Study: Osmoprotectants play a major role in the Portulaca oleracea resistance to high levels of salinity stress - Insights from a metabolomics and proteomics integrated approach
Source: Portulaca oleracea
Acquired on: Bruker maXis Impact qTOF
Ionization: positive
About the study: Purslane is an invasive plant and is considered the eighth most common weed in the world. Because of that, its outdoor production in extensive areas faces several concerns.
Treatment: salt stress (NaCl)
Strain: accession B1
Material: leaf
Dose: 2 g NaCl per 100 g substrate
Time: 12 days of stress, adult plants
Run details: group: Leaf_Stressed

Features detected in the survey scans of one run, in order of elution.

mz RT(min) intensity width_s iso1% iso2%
448.347 19.91 1.1e3 26 - -
353.263 19.91 8.2e2 14 - -
838.591 19.91 7.3e2 3 - -
526.427 19.93 9.0e2 10 - -
306.140 19.95 9.2e2 13 - -
359.313 19.95 9.0e2 2 - -
492.835 19.96 8.0e2 8 - -
468.384 19.99 8.4e2 18 - -
548.395 19.99 7.8e2 4 - -
345.133 20.00 1.1e3 7 - -
362.862 20.01 8.2e2 19 - -
513.837 20.02 9.8e2 7 - -
1521.954 20.03 7.3e2 5 - -
780.548 20.04 1.1e3 9 - -
512.412 20.04 7.3e2 4 - -
486.301 20.06 8.0e2 3 - -
